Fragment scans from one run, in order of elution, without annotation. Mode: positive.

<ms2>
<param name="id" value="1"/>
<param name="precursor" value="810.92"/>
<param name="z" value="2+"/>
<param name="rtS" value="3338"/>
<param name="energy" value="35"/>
<productMz>1221.54 1165.52 1164.45 1065.39 793.13 788.12 737.40 736.53 680.02 665.96</productMz>
<intensity>7 11 17 8 11 20 6 100 56 15</intensity>
</ms2>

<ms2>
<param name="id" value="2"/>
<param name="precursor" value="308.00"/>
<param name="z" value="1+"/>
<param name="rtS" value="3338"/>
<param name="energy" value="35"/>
<productMz>280.08 265.99 245.24 244.05 238.06 222.97 208.95 202.04 175.13</productMz>
<intensity>75 81 6 100 8 5 9 49 17</intensity>
</ms2>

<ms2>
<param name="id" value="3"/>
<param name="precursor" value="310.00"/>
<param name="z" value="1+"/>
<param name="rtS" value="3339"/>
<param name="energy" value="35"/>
<productMz>281.96 280.86 267.93 247.14 246.07 245.17 244.04 209.15 204.06 202.06</productMz>
<intensity>100 6 58 6 50 14 30 7 17 11</intensity>
</ms2>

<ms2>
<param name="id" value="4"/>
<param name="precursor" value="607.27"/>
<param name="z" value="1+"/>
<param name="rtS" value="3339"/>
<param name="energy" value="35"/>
<productMz>575.28 396.29 395.17 363.19</productMz>
<intensity>3 5 100 8</intensity>
</ms2>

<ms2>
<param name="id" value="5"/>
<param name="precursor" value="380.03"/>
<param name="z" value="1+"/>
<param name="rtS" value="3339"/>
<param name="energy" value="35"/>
<productMz>311.99 311.27 310.12</productMz>
<intensity>100 40 9</intensity>
</ms2>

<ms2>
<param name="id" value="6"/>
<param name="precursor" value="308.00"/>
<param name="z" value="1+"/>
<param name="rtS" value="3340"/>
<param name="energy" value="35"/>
<productMz>279.99 265.98 245.14 244.05 209.10 208.14 202.06 180.20 175.03</productMz>
<intensity>100 53 12 93 8 8 33 4 10</intensity>
</ms2>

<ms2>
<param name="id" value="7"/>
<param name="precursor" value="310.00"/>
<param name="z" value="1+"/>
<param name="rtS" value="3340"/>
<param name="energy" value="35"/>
<productMz>281.98 281.15 267.93 247.13 246.06 245.17 244.04 209.10 204.11 202.04</productMz>
<intensity>100 11 58 9 58 12 35 8 20 12</intensity>
</ms2>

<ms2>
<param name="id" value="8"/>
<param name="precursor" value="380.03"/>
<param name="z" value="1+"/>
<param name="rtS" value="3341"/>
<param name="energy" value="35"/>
<productMz>312.11 311.19 310.11</productMz>
<intensity>100 31 8</intensity>
</ms2>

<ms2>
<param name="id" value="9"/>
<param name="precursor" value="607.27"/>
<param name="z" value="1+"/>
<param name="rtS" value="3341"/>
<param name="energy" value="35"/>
<productMz>396.24 395.19 363.20</productMz>
<intensity>4 100 9</intensity>
</ms2>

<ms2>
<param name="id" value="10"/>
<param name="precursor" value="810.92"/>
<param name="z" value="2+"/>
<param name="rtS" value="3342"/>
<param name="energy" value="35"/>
<productMz>1221.51 1165.56 1164.55 1065.47 793.54 788.04 736.57 722.55 680.01 666.06</productMz>
<intensity>7 10 16 8 7 19 100 12 47 14</intensity>
</ms2>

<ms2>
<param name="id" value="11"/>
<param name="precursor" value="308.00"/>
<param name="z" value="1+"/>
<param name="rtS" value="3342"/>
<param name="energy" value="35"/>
<productMz>279.94 265.89 245.04 244.06 238.01 209.23 208.10 202.00 180.08 175.07</productMz>
<intensity>100 54 12 89 3 10 7 30 3 9</intensity>
</ms2>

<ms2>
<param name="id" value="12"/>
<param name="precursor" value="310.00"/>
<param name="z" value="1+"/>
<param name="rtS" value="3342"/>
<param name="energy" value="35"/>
<productMz>282.01 267.97 247.08 246.13 245.22 244.06 209.17 204.08 202.05 177.00</productMz>
<intensity>100 55 7 52 9 30 5 20 10 6</intensity>
</ms2>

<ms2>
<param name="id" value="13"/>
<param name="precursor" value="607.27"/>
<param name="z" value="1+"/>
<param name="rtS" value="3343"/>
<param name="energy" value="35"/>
<productMz>575.18 396.28 395.19 363.17</productMz>
<intensity>3 5 100 8</intensity>
</ms2>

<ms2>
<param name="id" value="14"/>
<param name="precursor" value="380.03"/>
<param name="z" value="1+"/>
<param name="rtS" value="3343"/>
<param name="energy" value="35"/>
<productMz>311.93</productMz>
<intensity>100</intensity>
</ms2>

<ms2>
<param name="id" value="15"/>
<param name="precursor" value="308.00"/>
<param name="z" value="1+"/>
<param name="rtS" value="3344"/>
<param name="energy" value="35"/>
<productMz>279.97 265.94 245.01 244.05 237.97 209.08 208.09 202.08 180.08 175.05</productMz>
<intensity>100 55 12 92 3 10 8 27 3 10</intensity>
</ms2>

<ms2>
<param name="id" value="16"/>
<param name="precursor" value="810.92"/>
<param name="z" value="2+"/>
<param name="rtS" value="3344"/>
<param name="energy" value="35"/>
<productMz>1165.55 1164.51 793.11 788.52 787.80 736.54 723.01 679.98 666.56 665.72</productMz>
<intensity>11 17 10 10 11 100 8 56 9 9</intensity>
</ms2>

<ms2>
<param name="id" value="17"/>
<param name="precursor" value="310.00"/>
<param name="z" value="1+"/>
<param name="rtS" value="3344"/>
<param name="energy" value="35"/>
<productMz>282.03 281.31 267.90 247.12 246.12 245.13 244.12 209.14 204.08 202.05</productMz>
<intensity>100 12 57 10 66 11 33 8 19 12</intensity>
</ms2>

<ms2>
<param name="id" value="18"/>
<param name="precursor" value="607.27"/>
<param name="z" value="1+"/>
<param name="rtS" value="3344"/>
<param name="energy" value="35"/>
<productMz>575.20 396.22 395.15 363.20</productMz>
<intensity>3 9 100 8</intensity>
</ms2>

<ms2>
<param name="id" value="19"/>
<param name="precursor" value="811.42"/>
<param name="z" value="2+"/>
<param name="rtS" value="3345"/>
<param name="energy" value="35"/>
<productMz>1165.54 1164.53 801.66 788.06 736.99 736.34 722.98 680.89 680.03 666.03</productMz>
<intensity>16 26 12 25 100 77 16 16 84 27</intensity>
</ms2>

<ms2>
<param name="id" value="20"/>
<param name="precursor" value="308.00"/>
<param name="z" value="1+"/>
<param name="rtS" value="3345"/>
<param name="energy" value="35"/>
<productMz>279.98 265.95 245.05 244.05 209.20 208.11 202.04 175.09</productMz>
<intensity>100 54 12 88 10 8 29 8</intensity>
</ms2>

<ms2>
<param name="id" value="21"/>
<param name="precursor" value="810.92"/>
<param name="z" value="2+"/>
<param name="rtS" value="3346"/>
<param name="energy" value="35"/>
<productMz>1221.53 1165.54 1164.53 793.48 788.04 736.52 722.33 680.40 679.74 666.02</productMz>
<intensity>8 8 16 9 17 100 7 20 33 13</intensity>
</ms2>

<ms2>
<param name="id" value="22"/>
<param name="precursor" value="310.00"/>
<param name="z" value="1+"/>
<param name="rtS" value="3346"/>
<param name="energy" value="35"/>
<productMz>282.01 281.09 267.97 247.15 246.07 245.12 244.09 209.12 204.07 201.98</productMz>
<intensity>100 12 63 9 56 11 31 7 18 11</intensity>
</ms2>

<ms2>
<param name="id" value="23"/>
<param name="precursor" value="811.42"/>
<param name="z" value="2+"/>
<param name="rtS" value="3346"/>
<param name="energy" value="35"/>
<productMz>1165.53 1164.55 793.27 788.13 737.47 736.60 722.61 680.88 680.03 666.10</productMz>
<intensity>11 15 8 22 21 100 13 12 55 10</intensity>
</ms2>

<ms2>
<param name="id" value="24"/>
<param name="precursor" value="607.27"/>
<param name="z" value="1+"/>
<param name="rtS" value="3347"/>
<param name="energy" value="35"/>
<productMz>396.19 395.15 363.24</productMz>
<intensity>6 100 9</intensity>
</ms2>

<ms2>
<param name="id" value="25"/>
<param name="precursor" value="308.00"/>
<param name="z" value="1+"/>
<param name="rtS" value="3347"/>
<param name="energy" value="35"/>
<productMz>279.99 265.96 245.04 244.07 238.04 209.18 208.18 202.03 180.19 175.03</productMz>
<intensity>100 55 13 88 3 9 7 29 3 8</intensity>
</ms2>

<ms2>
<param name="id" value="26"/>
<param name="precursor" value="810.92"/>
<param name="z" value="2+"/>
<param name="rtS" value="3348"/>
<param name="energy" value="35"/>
<productMz>1165.59 1164.47 793.16 788.07 736.99 736.29 722.37 680.50 679.82 666.06</productMz>
<intensity>14 32 20 40 87 100 17 53 58 25</intensity>
</ms2>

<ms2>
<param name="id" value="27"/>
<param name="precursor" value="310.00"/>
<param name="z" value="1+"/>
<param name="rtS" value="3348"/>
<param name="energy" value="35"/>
<productMz>281.93 267.90 247.15 246.06 245.17 244.07 209.09 204.03 202.08 177.07</productMz>
<intensity>100 50 8 49 11 28 5 16 8 6</intensity>
</ms2>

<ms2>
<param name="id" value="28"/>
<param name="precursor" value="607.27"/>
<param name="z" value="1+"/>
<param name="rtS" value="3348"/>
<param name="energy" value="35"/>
<productMz>396.22 395.18 363.16</productMz>
<intensity>4 100 9</intensity>
</ms2>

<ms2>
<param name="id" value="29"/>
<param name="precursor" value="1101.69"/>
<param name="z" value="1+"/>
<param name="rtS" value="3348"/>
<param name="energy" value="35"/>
<productMz>1083.51 1043.49 970.38 891.33 665.31 647.13 607.19 504.29 486.16 485.19</productMz>
<intensity>31 12 6 7 100 33 11 5 8 21</intensity>
</ms2>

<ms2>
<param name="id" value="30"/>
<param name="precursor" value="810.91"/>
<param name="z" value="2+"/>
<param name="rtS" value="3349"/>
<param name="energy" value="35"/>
<productMz>1165.58 1164.57 1065.48 788.08 736.98 736.34 722.33 680.46 679.77 665.74</productMz>
<intensity>11 27 14 29 61 100 14 39 45 14</intensity>
</ms2>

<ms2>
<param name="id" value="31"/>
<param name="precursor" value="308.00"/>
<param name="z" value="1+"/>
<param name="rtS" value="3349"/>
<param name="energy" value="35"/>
<productMz>280.07 265.94 245.01 244.06 238.00 209.18 208.06 202.02 180.23 175.09</productMz>
<intensity>100 58 13 94 4 10 8 29 3 9</intensity>
</ms2>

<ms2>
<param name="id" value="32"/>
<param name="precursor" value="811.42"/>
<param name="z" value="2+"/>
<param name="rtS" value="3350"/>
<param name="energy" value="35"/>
<productMz>1165.51 1164.50 788.55 787.87 737.54 736.59 722.60 680.92 680.04 666.04</productMz>
<intensity>11 16 10 12 17 100 12 9 53 13</intensity>
</ms2>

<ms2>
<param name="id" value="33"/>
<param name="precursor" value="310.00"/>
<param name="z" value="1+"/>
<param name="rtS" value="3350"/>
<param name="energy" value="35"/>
<productMz>281.97 267.97 247.08 246.03 245.08 244.02 209.18 208.04 204.03 202.04</productMz>
<intensity>100 47 9 52 7 26 7 7 19 9</intensity>
</ms2>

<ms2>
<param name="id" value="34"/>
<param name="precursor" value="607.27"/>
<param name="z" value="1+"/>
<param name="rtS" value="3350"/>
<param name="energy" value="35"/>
<productMz>396.21 395.18 363.21</productMz>
<intensity>5 100 9</intensity>
</ms2>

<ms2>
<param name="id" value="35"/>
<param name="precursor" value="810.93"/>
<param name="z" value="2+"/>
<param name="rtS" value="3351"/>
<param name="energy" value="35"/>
<productMz>1221.63 1165.56 1164.54 787.92 737.39 736.52 722.51 680.77 679.99 666.06</productMz>
<intensity>10 9 24 17 13 100 12 7 52 18</intensity>
</ms2>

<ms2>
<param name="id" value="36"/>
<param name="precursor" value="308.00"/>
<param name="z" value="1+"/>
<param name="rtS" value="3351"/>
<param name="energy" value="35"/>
<productMz>279.98 265.98 245.09 244.09 209.14 208.15 202.02 180.21 175.01</productMz>
<intensity>100 53 13 93 9 8 29 3 9</intensity>
</ms2>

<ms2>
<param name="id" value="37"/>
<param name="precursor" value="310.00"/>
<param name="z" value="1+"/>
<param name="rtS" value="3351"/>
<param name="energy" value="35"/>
<productMz>281.97 281.23 267.97 247.08 246.05 245.19 244.04 209.18 204.03 202.04</productMz>
<intensity>100 9 61 8 58 11 31 7 20 10</intensity>
</ms2>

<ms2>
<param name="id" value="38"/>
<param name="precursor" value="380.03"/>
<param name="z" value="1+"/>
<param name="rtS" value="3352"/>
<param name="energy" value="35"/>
<productMz>311.92</productMz>
<intensity>100</intensity>
</ms2>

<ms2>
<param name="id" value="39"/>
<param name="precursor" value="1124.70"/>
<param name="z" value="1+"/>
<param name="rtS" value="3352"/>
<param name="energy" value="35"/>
<productMz>1106.58 1096.68 1066.60 1065.78 1038.67 995.63</productMz>
<intensity>28 4 100 15 5 8</intensity>
</ms2>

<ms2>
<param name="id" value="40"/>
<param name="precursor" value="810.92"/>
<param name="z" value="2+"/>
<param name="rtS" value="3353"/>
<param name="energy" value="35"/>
<productMz>1165.50 1164.42 793.56 788.41 787.80 737.34 736.56 722.63 679.96 666.02</productMz>
<intensity>8 18 8 9 11 17 100 19 53 10</intensity>
</ms2>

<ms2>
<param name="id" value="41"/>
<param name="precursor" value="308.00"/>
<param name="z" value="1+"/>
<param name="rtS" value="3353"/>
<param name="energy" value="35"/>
<productMz>279.95 265.96 245.11 244.05 238.11 209.18 208.13 202.09 180.10 175.11</productMz>
<intensity>100 66 14 88 3 13 6 27 4 8</intensity>
</ms2>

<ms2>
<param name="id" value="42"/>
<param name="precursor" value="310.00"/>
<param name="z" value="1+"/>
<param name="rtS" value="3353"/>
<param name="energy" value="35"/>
<productMz>282.02 281.25 267.91 247.02 246.05 245.14 244.05 209.08 204.04 201.97</productMz>
<intensity>100 13 58 8 62 14 31 8 19 11</intensity>
</ms2>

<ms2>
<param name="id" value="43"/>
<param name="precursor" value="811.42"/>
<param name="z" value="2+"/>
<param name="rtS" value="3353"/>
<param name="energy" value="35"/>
<productMz>1165.56 1164.53 793.98 788.47 737.43 736.67 722.74 680.94 680.10 666.19</productMz>
<intensity>12 12 8 16 26 100 14 14 52 16</intensity>
</ms2>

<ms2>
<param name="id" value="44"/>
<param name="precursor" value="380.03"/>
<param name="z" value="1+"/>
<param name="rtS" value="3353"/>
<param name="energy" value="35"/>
<productMz>311.98 311.38</productMz>
<intensity>100 11</intensity>
</ms2>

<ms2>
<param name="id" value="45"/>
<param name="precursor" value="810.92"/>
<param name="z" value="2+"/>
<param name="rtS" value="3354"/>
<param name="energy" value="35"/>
<productMz>1221.45 1165.48 1164.57 788.01 737.37 736.54 722.23 680.39 679.77 665.98</productMz>
<intensity>9 11 19 23 12 100 9 24 29 19</intensity>
</ms2>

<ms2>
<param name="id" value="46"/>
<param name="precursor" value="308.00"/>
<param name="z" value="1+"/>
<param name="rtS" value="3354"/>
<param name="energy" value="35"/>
<productMz>279.98 265.93 245.09 244.05 209.06 208.07 202.08 175.09</productMz>
<intensity>100 55 11 82 9 7 30 8</intensity>
</ms2>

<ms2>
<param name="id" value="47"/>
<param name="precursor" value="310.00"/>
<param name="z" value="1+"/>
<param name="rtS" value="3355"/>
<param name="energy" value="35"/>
<productMz>282.00 281.16 267.94 247.14 246.05 245.18 244.05 209.07 204.13 201.99</productMz>
<intensity>100 10 57 7 60 15 32 8 16 11</intensity>
</ms2>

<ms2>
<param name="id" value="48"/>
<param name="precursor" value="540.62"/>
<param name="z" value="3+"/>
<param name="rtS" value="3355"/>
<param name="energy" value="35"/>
<productMz>736.49 525.55 524.15 518.66 512.10 511.07 491.42 484.33 453.40 381.28</productMz>
<intensity>100 23 22 21 22 21 44 33 26 18</intensity>
</ms2>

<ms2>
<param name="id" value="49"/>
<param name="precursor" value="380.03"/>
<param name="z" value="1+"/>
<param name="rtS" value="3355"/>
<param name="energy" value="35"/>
<productMz>312.00 311.26 310.07</productMz>
<intensity>100 31 6</intensity>
</ms2>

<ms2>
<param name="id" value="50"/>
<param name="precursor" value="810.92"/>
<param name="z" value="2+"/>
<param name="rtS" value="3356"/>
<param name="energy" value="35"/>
<productMz>1221.61 1165.60 1164.56 1065.47 788.10 737.47 736.50 722.48 680.02 666.00</productMz>
<intensity>7 8 17 9 17 9 100 17 46 11</intensity>
</ms2>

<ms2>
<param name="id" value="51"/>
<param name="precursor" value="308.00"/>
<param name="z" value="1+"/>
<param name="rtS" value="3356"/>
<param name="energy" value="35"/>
<productMz>280.06 265.86 245.16 244.03 237.93 209.20 208.11 202.00 175.10</productMz>
<intensity>100 57 11 87 4 8 10 31 9</intensity>
</ms2>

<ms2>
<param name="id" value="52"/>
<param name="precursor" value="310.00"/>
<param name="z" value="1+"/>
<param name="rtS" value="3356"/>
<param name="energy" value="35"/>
<productMz>282.02 281.17 268.00 247.07 246.06 245.12 244.08 204.17 201.97 177.12</productMz>
<intensity>100 10 61 10 59 11 31 15 9 6</intensity>
</ms2>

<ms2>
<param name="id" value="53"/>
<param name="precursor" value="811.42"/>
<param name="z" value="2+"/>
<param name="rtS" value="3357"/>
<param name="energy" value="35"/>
<productMz>1165.54 1164.56 793.58 788.11 736.97 736.26 722.65 680.96 680.04 665.97</productMz>
<intensity>18 15 10 17 100 44 21 11 61 13</intensity>
</ms2>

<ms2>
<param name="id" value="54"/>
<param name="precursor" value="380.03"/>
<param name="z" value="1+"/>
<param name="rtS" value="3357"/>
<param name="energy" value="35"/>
<productMz>311.96</productMz>
<intensity>100</intensity>
</ms2>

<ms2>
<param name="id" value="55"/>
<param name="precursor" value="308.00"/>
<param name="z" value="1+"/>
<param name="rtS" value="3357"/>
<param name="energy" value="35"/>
<productMz>279.95 265.96 245.12 244.03 238.00 209.22 208.19 201.97 175.03</productMz>
<intensity>100 61 14 93 3 8 9 27 9</intensity>
</ms2>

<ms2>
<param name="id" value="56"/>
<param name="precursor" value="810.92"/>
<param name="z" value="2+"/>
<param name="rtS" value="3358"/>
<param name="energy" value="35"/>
<productMz>1165.52 1164.47 793.24 788.48 787.77 737.44 736.55 722.55 680.01 666.46</productMz>
<intensity>10 17 9 11 14 13 100 17 66 11</intensity>
</ms2>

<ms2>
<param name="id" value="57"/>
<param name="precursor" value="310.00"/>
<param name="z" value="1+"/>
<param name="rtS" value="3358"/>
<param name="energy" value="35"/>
<productMz>281.97 281.15 267.93 247.11 246.06 245.08 244.10 209.15 204.03 202.03</productMz>
<intensity>100 17 56 9 65 15 34 6 19 12</intensity>
</ms2>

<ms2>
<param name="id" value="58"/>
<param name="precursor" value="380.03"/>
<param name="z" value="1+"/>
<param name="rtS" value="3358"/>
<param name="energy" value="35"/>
<productMz>311.85</productMz>
<intensity>100</intensity>
</ms2>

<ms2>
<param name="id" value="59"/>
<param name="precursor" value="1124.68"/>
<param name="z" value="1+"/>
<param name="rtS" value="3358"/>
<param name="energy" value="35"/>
<productMz>1106.58 1096.56 1066.48 1038.59 995.60</productMz>
<intensity>24 4 100 4 6</intensity>
</ms2>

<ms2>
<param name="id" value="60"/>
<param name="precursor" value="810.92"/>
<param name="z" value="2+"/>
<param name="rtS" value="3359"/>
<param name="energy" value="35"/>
<productMz>1165.56 1164.49 1065.38 788.04 736.93 736.28 722.60 680.42 679.75 665.78</productMz>
<intensity>14 26 11 27 67 100 21 37 48 12</intensity>
</ms2>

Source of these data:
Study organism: Arabidopsis thaliana
MS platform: LTQ-FT (Thermo Fisher Scientific)
Run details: genotype: wild-type; tissue: leaf; isolate: KDRI2022_SE20_AT0001; organism: Arabidopsis thaliana
Dataset: Arabidopsis thaliana leaf metabolite analysis for a software test
